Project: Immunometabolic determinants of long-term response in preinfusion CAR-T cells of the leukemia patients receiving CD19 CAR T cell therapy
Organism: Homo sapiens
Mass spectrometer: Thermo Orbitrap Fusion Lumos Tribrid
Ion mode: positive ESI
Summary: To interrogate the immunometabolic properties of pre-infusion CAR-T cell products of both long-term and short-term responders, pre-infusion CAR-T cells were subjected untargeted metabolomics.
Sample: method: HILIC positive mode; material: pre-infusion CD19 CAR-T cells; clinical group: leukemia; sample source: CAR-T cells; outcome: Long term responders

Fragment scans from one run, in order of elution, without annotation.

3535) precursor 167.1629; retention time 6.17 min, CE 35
{"mass": [167.163,121.158,121.084,104.058], "intensity": [147,69,999,194]}

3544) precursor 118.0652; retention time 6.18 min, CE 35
{"mass": [59.073,58.065], "intensity": [640,999]}

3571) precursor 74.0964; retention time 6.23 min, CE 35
{"mass": [74.096,56.049], "intensity": [999,7]}

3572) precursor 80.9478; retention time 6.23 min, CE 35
{"mass": [80.948,79.054,62.089,54.034,53.039], "intensity": [672,579,911,999,718]}

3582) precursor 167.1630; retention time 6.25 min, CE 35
{"mass": [167.163,121.158,121.084,104.058], "intensity": [254,120,999,207]}

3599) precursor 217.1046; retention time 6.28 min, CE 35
{"mass": [217.105,199.090,176.066,152.069,118.086], "intensity": [999,50,310,43,57]}

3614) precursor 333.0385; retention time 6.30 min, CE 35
{"mass": [333.039,228.998,189.005], "intensity": [169,318,999]}

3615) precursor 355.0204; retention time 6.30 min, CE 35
{"mass": [355.021,189.005], "intensity": [804,999]}

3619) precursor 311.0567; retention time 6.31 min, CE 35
{"mass": [189.005], "intensity": [999]}

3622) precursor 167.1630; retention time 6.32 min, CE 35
{"mass": [167.163,121.158,121.084,104.058,62.982], "intensity": [97,45,999,205,79]}

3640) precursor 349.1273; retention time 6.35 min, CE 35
{"mass": [197.049], "intensity": [999]}

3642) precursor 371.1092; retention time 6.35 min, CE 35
{"mass": [219.031], "intensity": [999]}

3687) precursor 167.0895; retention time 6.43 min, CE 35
{"mass": [126.022,121.084,104.058], "intensity": [69,999,204]}

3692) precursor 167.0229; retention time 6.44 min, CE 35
{"mass": [126.022,121.084,104.058], "intensity": [78,999,195]}

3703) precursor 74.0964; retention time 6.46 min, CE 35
{"mass": [74.096,56.050], "intensity": [999,11]}

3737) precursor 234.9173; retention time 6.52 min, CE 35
{"mass": [136.940], "intensity": [999]}

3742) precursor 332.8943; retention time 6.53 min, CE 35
{"mass": [234.918,136.940], "intensity": [57,999]}

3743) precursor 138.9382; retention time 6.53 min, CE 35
{"mass": [138.939,124.100,123.092,121.089,121.040,116.125,111.092,83.060,58.986], "intensity": [934,537,488,592,772,486,794,999,469]}

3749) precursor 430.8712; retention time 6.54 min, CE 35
{"mass": [234.918,136.940], "intensity": [573,999]}

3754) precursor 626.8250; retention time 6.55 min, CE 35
{"mass": [332.895,234.918,136.940], "intensity": [575,816,999]}

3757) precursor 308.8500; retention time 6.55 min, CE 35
{"mass": [136.940,112.896], "intensity": [82,999]}

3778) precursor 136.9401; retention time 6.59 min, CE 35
{"mass": [136.940,119.035,100.912,94.040], "intensity": [999,910,455,363]}

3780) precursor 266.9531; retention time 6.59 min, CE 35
{"mass": [266.954,183.045,116.995,104.024,55.054], "intensity": [999,175,191,174,172]}

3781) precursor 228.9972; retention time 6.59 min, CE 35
{"mass": [163.027,102.022,81.070,56.973], "intensity": [898,999,901,792]}

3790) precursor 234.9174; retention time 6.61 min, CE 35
{"mass": [136.940], "intensity": [999]}

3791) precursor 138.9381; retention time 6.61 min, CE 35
{"mass": [138.939,127.943,124.100,123.092,121.089,121.040,97.065,95.049,94.930,83.060,56.965], "intensity": [530,545,606,566,912,834,576,677,609,999,587]}

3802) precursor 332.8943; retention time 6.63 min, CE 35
{"mass": [234.918,136.940], "intensity": [56,999]}

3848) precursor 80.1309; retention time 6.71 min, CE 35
{"mass": [62.089,61.092,60.075,53.039], "intensity": [999,107,205,99]}

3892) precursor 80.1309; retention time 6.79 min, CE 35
{"mass": [62.089,61.092,60.075], "intensity": [999,69,254]}

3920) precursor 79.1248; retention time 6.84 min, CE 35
{"mass": [79.125,62.098,62.089,61.092,61.082,60.075,59.068,50.712], "intensity": [999,174,182,891,514,73,66,71]}

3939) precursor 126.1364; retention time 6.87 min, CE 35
{"mass": [120.967,114.030,110.007,87.092,82.065,72.969,62.089,61.935,54.960], "intensity": [433,419,699,477,999,470,859,483,430]}

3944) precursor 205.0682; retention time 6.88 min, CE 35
{"mass": [205.069,163.969,94.911,85.029], "intensity": [999,175,92,182]}

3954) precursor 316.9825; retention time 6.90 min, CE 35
{"mass": [316.984,170.101,169.986], "intensity": [45,128,999]}

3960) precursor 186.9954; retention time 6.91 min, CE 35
{"mass": [104.992], "intensity": [999]}

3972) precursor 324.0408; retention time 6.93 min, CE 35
{"mass": [160.035], "intensity": [999]}

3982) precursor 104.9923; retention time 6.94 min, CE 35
{"mass": [104.992,88.026,64.016,57.891], "intensity": [384,97,999,105]}

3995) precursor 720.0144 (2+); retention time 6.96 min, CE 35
{"mass": [679.016,597.012,515.009,433.006,351.003,270.002,268.999,186.996], "intensity": [50,77,336,367,80,47,999,509]}

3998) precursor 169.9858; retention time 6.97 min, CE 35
{"mass": [169.986,149.637,149.627,149.618,149.606,149.595,145.258,126.599,114.761,81.099,79.378,70.293,62.399,58.463], "intensity": [999,39,57,37,39,36,33,32,28,30,35,32,29,30]}

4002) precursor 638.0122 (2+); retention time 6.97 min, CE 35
{"mass": [515.008,433.005,351.002,270.002,268.999,186.996], "intensity": [224,322,67,50,999,634]}

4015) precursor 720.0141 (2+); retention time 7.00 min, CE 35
{"mass": [679.015,597.012,516.012,515.009,433.006,351.002,270.002,268.999,186.996], "intensity": [50,77,42,332,378,76,61,999,523]}
